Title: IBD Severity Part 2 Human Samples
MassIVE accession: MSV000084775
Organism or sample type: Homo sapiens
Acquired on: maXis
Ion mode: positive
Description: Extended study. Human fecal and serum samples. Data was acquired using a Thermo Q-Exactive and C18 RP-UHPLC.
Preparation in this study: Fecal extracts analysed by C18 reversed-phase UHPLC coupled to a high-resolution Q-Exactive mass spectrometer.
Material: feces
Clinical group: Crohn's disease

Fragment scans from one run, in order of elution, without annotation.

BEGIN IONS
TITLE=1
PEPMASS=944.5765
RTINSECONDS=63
194.1163 63
216.0981 27
334.1845 4
365.2436 28
366.2569 4
409.2082 8
410.2170 6
593.2897 6
593.7833 5
594.2924 4
596.2994 9
596.7996 5
597.3000 8
598.3076 7
599.3048 5
600.3171 4
602.3143 100
603.3229 28
605.3240 4
644.0096 4
789.4162 11
790.4168 6
END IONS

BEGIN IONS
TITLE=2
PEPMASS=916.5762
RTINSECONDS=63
172.1343 7
194.1170 34
216.0981 9
365.2433 13
366.2619 6
403.1884 41
404.1942 20
409.1991 7
421.1964 11
497.1777 5
559.2980 5
574.3138 100
575.3195 30
576.3151 13
602.3182 21
644.0077 8
789.4150 9
790.4133 5
890.4210 6
END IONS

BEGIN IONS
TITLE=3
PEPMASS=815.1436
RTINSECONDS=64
172.1318 7
176.1067 6
194.1176 100
195.1204 10
216.0984 18
409.2122 6
469.1664 6
590.2845 5
596.2869 6
602.3127 7
644.0088 22
644.3166 5
789.3933 5
END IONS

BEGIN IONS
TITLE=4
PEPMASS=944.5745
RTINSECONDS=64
194.1183 42
195.1196 5
216.1009 35
365.2389 18
366.2499 7
409.2021 6
593.7894 7
596.2938 12
596.7942 6
597.3040 11
599.3116 9
599.8044 10
602.3145 100
603.3143 31
783.3766 5
789.3977 12
END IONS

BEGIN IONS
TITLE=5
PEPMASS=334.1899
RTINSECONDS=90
91.0558 4
93.0707 11
95.0861 14
97.0289 16
109.0275 15
112.1123 5
119.0871 5
137.0968 13
138.1284 39
154.1236 61
155.1280 4
166.1230 100
167.1260 12
178.1211 7
192.1413 6
196.1344 34
197.1376 4
206.1523 5
216.1408 7
232.1339 10
250.1453 14
262.1442 41
263.1465 6
280.1573 15
298.1656 24
316.1767 51
317.1761 11
318.1826 5
END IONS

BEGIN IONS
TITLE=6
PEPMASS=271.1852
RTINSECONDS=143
84.9607 6
95.0857 4
167.0743 100
168.0779 12
182.0957 37
183.0994 7
END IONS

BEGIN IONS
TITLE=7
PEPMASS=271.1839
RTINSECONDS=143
167.0738 100
168.0740 10
182.0972 30
END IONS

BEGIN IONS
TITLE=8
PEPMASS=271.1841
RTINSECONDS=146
167.0736 100
168.0769 12
182.0975 31
END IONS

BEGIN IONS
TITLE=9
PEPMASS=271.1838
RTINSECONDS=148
167.0737 100
168.0764 10
182.0973 36
183.0990 5
END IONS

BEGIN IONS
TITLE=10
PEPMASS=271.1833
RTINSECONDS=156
110.0715 5
167.0736 100
168.0775 12
182.0977 36
END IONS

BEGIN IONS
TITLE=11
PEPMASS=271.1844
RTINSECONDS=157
84.0799 5
86.0974 8
110.0709 20
167.0740 100
168.0766 11
182.0962 29
END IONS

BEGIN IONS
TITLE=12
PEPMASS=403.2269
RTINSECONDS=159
72.0810 5
159.1116 4
167.0746 12
168.0761 4
182.0974 100
183.1005 19
226.1227 17
END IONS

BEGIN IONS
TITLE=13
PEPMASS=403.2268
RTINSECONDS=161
90.0897 6
167.0744 17
168.0757 4
182.0968 100
183.1004 24
211.0990 4
226.1222 32
227.1263 7
END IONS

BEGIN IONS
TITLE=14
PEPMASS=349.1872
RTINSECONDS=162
70.0660 6
93.0386 4
95.0618 5
110.0760 5
116.0718 6
120.0815 9
130.0663 5
132.0804 6
136.0746 5
139.0391 11
155.0339 6
186.0784 5
191.1353 4
241.0355 6
349.1832 100
END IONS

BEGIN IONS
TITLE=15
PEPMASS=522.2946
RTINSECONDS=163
72.0814 5
86.0978 11
118.0861 5
129.1024 6
157.0985 13
185.0932 10
185.1650 93
186.1683 15
201.1237 15
213.1604 100
214.1629 10
232.1296 6
244.1322 6
300.1938 29
371.1595 5
372.6988 51
373.2005 26
407.2088 10
408.2046 5
412.2206 9
413.2167 6
416.2146 37
416.7104 5
417.2111 6
461.2767 5
464.2500 6
499.2461 5
513.2747 9
END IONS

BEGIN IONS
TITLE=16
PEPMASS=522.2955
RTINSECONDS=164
72.0808 24
86.0969 23
129.1038 11
157.0976 13
173.1303 7
185.0918 11
185.1659 100
186.1679 10
201.1236 8
213.1602 96
214.1653 18
215.1033 7
244.1317 8
284.1254 13
300.1919 28
301.1972 8
350.1877 7
372.6983 71
373.1995 28
373.7000 6
407.2129 6
412.2214 16
416.2147 41
416.7183 11
417.2158 5
461.2763 6
499.2504 11
513.2706 8
END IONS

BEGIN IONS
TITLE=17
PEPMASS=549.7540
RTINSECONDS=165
70.0645 9
132.1021 7
167.0815 20
171.1135 9
199.1084 26
203.1373 6
207.1158 7
209.1047 17
212.1036 18
221.1129 9
235.1072 6
238.1148 7
282.1438 11
283.1386 7
300.1541 12
318.1664 100
343.1338 8
394.1740 7
397.2036 7
414.2381 8
426.1738 16
426.6724 8
434.6795 7
448.6791 10
449.1827 11
484.2000 30
484.6975 6
538.2274 16
END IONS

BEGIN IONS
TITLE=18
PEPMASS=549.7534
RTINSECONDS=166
70.0643 11
181.1071 8
199.1081 23
203.1376 7
207.1146 13
209.1063 14
212.1056 14
221.1131 12
238.1198 6
282.1446 20
283.1430 9
300.1549 12
308.1724 11
318.1655 100
319.1667 9
397.2073 10
414.2336 7
416.6839 7
426.1719 12
434.6858 9
435.1954 7
448.6766 10
449.1806 7
461.2861 6
484.2002 12
484.7030 8
534.2552 15
538.2251 21
END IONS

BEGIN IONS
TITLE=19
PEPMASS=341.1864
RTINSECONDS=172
86.0980 16
137.0626 7
153.0980 7
190.0762 8
191.0859 21
194.0737 8
198.1531 8
204.0917 9
205.0644 11
208.0919 16
209.0973 19
219.0808 30
222.0695 39
223.0735 16
235.0758 14
237.0909 70
238.0974 13
249.0630 9
251.0655 9
265.0866 100
266.0904 13
267.0722 11
282.0908 87
283.0912 11
284.1043 11
297.1122 93
298.1171 18
299.1209 12
END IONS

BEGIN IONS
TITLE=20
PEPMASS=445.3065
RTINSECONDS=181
72.0794 10
86.0966 86
87.1017 7
120.0633 5
136.0762 9
141.1010 5
166.1273 4
185.1661 13
186.1239 6
199.1816 100
200.1863 19
213.1589 8
219.1334 20
227.1764 42
314.2106 5
END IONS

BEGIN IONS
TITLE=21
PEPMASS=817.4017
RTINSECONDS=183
197.0753 7
201.1243 15
213.0901 20
229.1215 10
247.1453 5
284.1229 8
298.1378 9
383.1947 7
399.1864 13
401.2035 100
402.2045 24
417.1992 11
476.2075 4
502.2589 7
503.2543 6
555.6835 5
559.0504 4
584.8096 5
589.2719 6
630.2830 4
682.3073 10
700.3148 7
701.3100 5
781.3828 5
815.3037 5
815.3640 6
END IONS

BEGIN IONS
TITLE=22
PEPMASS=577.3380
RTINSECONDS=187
70.0660 4
129.0998 7
130.1012 3
157.0970 3
169.0986 4
185.1685 3
213.1651 2
214.1581 2
228.1641 2
265.1537 3
298.1754 2
427.7538 3
428.2474 7
468.7712 3
471.2630 4
477.7681 3
512.2869 2
520.7877 3
521.2893 3
558.2731 3
563.3376 6
563.8475 3
568.3319 3
568.8216 3
569.3362 2
574.3000 5
574.8137 3
577.3338 100
END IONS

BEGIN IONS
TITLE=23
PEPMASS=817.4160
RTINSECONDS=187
294.1797 6
440.2490 100
441.2542 30
442.2549 5
541.2974 7
817.4138 17
END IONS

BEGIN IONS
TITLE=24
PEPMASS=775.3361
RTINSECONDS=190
104.0517 16
157.0833 6
172.1338 8
184.1092 9
186.0881 6
212.1034 33
229.1291 9
231.0590 6
260.1603 6
283.1415 16
396.2292 6
397.2148 21
414.2333 100
415.2376 33
416.2383 5
417.1714 6
441.2316 5
459.1525 5
496.1855 6
513.2004 7
557.1866 6
573.1997 9
644.2302 22
645.2321 10
757.3177 7
758.3271 5
772.2443 5
775.3254 13
END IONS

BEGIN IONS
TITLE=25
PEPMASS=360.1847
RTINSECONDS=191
86.0970 16
110.0660 7
131.0485 14
137.0603 79
138.0652 13
151.0389 30
151.0750 8
156.1006 5
163.0728 15
167.0897 8
184.0905 6
190.0844 13
195.0819 13
201.1253 6
223.0746 9
227.1042 10
237.0933 23
240.0785 7
253.0882 5
255.1036 9
265.0876 13
269.1222 8
270.0906 5
273.1153 6
284.1021 5
287.1330 8
315.1243 100
316.1218 29
END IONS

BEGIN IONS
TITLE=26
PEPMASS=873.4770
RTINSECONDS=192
258.1072 9
286.1406 17
287.1380 10
329.1880 10
357.1770 23
371.1949 15
387.1907 10
404.2147 21
440.2181 11
442.2649 17
454.2313 8
470.2605 39
471.2607 10
553.2998 18
571.3127 28
586.2891 8
643.3064 8
667.3342 8
668.3254 13
685.3529 24
686.3494 12
739.3623 27
740.3712 9
756.3900 52
757.3917 16
855.4556 8
856.4482 17
873.4670 100
END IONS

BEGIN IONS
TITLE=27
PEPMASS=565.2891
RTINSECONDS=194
86.0975 6
120.0807 6
133.0618 10
133.0865 7
139.0448 6
181.0524 6
186.0913 8
203.1146 6
219.0862 8
223.1536 6
229.1579 6
242.0836 6
242.1217 8
284.1362 6
314.1956 6
323.0894 8
333.1237 7
347.6743 6
412.2327 6
433.1337 7
443.2906 20
444.2921 9
445.2969 6
475.2735 6
486.1574 9
527.2655 7
563.2674 6
565.2826 100
END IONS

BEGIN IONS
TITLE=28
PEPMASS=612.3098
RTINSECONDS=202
110.0721 9
120.0802 23
130.0814 6
136.0765 11
147.1147 6
156.0780 6
235.1178 20
237.1238 100
238.1285 17
246.1776 6
257.1427 7
265.1189 45
266.1257 10
363.7126 6
387.2259 14
412.1891 15
474.9114 25
475.2609 6
523.9265 6
524.2638 11
581.2814 7
589.3343 12
594.8044 10
595.3083 7
609.2488 7
609.3083 77
610.3157 46
610.7501 8
END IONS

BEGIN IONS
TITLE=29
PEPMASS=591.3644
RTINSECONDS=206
70.0644 11
84.0835 9
89.0602 90
133.0863 100
151.0767 7
154.1227 12
155.0656 6
169.1339 7
177.1137 33
201.1367 6
211.1461 7
213.1617 12
215.1380 6
216.1420 6
221.1355 6
237.1245 7
258.1088 7
261.1478 6
277.1162 8
308.1445 24
358.1465 7
385.2398 6
418.2324 6
424.1310 6
547.3330 6
END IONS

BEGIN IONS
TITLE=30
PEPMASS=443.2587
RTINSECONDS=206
150.0680 22
165.0912 100
166.0948 11
443.2541 7
END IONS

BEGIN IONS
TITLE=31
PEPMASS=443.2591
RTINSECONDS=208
150.0680 21
165.0914 100
166.0947 13
443.2563 10
END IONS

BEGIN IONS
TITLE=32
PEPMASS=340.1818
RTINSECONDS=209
106.0594 5
131.0452 7
133.0880 10
137.0971 12
154.1271 9
164.0738 5
165.0714 7
178.8944 6
182.0823 8
183.0853 7
204.0648 6
210.9656 5
218.0985 9
315.6598 17
321.1229 7
337.6727 20
338.1739 10
340.1786 100
END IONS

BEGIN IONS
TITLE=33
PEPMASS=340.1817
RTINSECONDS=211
91.0564 20
124.0787 19
129.0718 15
136.0758 17
152.9980 14
164.0717 58
165.0735 100
182.0807 23
183.0869 42
204.1053 15
234.1203 14
252.1164 14
292.1315 20
338.1570 42
END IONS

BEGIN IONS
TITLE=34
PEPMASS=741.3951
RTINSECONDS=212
84.0801 1
86.0982 1
89.0635 1
133.0873 1
134.0882 1
141.0570 1
155.0695 1
181.0535 1
187.0932 1
201.1283 1
237.1244 1
265.1220 1
319.1438 1
351.1864 1
397.1638 1
521.4451 1
539.1797 1
542.8563 1
608.2926 1
609.3019 1
627.2191 1
646.6868 1
720.2675 1
739.2509 1
741.3875 100
END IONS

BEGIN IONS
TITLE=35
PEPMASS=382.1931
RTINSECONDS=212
86.0967 6
110.0735 4
121.0828 4
184.1373 4
242.0594 3
265.0992 4
267.1480 3
297.0319 3
299.1190 3
300.1229 5
345.1807 3
357.6729 4
365.1750 4
366.1906 3
375.2003 3
379.6862 8
380.1713 4
380.2289 5
382.1885 100
END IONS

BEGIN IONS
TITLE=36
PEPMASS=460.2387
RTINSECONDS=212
120.0817 8
137.0599 8
145.0284 5
177.0524 9
181.0866 11
221.0816 100
222.0829 16
228.0737 5
245.1311 5
332.0969 6
382.1876 6
441.2390 8
END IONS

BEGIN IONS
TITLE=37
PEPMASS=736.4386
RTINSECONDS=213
86.0954 38
89.0599 36
133.0857 100
139.0396 38
155.0747 65
163.0372 27
177.1162 36
329.1857 28
531.2534 28
582.7414 30
720.2693 74
736.4442 30
END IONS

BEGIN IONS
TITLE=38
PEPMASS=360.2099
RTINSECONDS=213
79.0589 20
89.0598 38
133.0838 27
144.0779 33
151.0830 19
154.1235 18
166.0826 18
173.0803 20
228.1410 20
246.1540 16
277.1985 39
278.1925 100
284.1369 16
287.1058 20
297.0960 27
321.1206 18
335.0395 19
335.1417 21
337.1713 35
338.1687 17
END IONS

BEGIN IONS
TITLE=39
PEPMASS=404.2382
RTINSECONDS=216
69.0350 28
86.0974 74
104.0732 25
116.0712 17
128.1059 20
129.1018 41
165.0893 19
173.1300 100
201.1280 21
244.1298 33
245.1322 26
270.1343 17
271.0623 17
279.1401 22
328.1620 17
340.1938 18
344.1587 17
349.1797 25
359.1109 22
371.8855 17
379.6838 16
401.1897 50
401.7004 20
402.1865 31
END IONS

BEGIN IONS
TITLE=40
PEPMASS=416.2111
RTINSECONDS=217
107.0499 21
121.0290 25
122.0299 4
137.0604 4
165.0549 99
166.0589 9
207.0658 100
208.0709 10
211.0755 18
239.0708 11
251.0913 30
252.0957 5
256.0743 11
271.0963 11
357.1335 40
358.1365 6
END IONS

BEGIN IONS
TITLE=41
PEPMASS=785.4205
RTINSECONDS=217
171.0606 4
279.1292 5
282.0240 4
561.1745 4
590.2327 4
664.2214 4
785.4150 100
END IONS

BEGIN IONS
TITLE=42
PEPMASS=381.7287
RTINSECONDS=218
89.0603 7
144.0795 5
180.1035 5
196.0832 5
198.1140 6
218.0979 5
227.0620 9
245.0672 6
263.0882 5
336.1290 5
343.0969 5
359.1889 5
360.0783 4
361.2066 6
379.1440 5
379.2251 100
380.2256 37
END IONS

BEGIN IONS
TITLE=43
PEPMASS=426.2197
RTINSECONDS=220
84.0821 2
86.0973 2
99.0438 2
124.0798 2
154.1245 4
207.0257 2
208.1050 2
209.0430 2
210.0782 2
240.1113 2
257.1046 2
303.1210 2
349.1833 2
363.1292 2
376.0516 2
386.0450 2
406.0538 2
411.6655 2
413.1248 2
418.1509 2
423.2050 4
423.6996 2
424.2058 2
426.2152 100
END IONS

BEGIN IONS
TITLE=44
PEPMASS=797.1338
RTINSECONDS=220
163.0408 5
176.1051 22
187.1104 4
194.1157 5
279.1209 4
413.2069 4
644.0096 100
645.0134 15
END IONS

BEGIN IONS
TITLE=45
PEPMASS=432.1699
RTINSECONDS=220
165.0556 19
193.0497 27
218.0822 11
219.0883 22
292.0731 15
307.0960 21
309.0760 13
319.0611 12
321.0759 16
322.0842 12
323.0900 14
324.1003 27
325.1055 15
334.0840 39
335.0580 19
335.0907 30
337.1076 11
350.0794 81
351.0823 28
352.0941 36
353.1024 22
355.1182 31
365.1025 100
366.1055 24
383.1128 41
384.1166 11
414.1545 21
432.1660 16
END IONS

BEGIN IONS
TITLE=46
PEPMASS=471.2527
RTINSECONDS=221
134.0742 5
150.0672 16
151.0736 6
165.0914 100
166.0947 10
202.0859 5
247.1466 45
248.1472 8
319.1653 23
320.1693 5
355.2651 7
356.2704 5
471.2473 31
END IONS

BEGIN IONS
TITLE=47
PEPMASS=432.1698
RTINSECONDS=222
165.0553 21
193.0492 23
218.0822 15
219.0884 18
292.0717 20
305.0816 14
307.0965 21
319.0613 14
320.0661 12
321.0765 17
323.0901 16
324.0999 29
325.1054 22
332.0696 12
334.0839 39
335.0549 14
335.0899 30
337.0697 15
350.0798 74
351.0838 25
352.0936 36
353.0999 24
355.1191 26
365.1018 100
366.1049 21
383.1140 39
414.1546 22
432.1648 16
END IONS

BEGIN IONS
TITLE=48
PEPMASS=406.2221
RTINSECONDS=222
136.0735 6
166.0921 6
197.1292 5
206.1186 12
207.1166 6
245.0831 5
251.1543 5
260.1248 5
277.1136 5
279.1396 13
280.1369 6
284.1238 5
305.0825 4
325.0778 5
344.2177 8
403.1742 4
403.7150 5
404.2343 6
406.2192 100
END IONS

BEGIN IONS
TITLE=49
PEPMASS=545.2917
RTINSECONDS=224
89.0569 6
110.0742 6
120.0810 10
169.0946 6
171.1170 9
172.1356 14
229.1263 5
229.1613 7
230.1568 6
270.1134 6
287.1515 6
289.1942 5
331.1202 6
393.1924 5
406.2211 5
420.1324 6
428.1763 4
439.0802 4
465.2398 9
471.2722 5
528.2295 7
529.2390 6
530.2394 7
542.2855 11
542.7827 8
543.2087 11
545.2906 100
END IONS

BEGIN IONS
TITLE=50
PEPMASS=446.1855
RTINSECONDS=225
193.0495 39
207.0673 22
209.0457 12
217.0537 15
233.1042 16
292.0745 17
307.0977 19
308.1009 12
324.0978 35
325.1049 12
327.0894 12
334.0832 30
335.0565 24
335.0909 17
336.0953 13
337.1091 12
350.0802 67
351.0856 19
352.0933 41
353.1009 20
355.1191 42
365.1005 100
366.1054 28
383.1119 82
384.1148 23
428.1708 64
429.1739 17
446.1818 79
END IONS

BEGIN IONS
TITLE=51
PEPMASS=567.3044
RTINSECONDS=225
87.1074 2
89.0606 5
133.0845 4
173.1343 2
237.1282 5
238.1273 3
261.1355 2
346.9127 2
349.1758 2
382.1895 2
388.1622 2
401.1185 2
437.2325 2
457.2228 2
473.1037 2
485.1190 2
516.1429 2
526.7521 6
535.7656 3
536.7567 2
556.7626 3
557.2699 3
564.2839 12
564.7945 10
565.2875 3
565.3686 3
565.7793 2
567.2996 100
END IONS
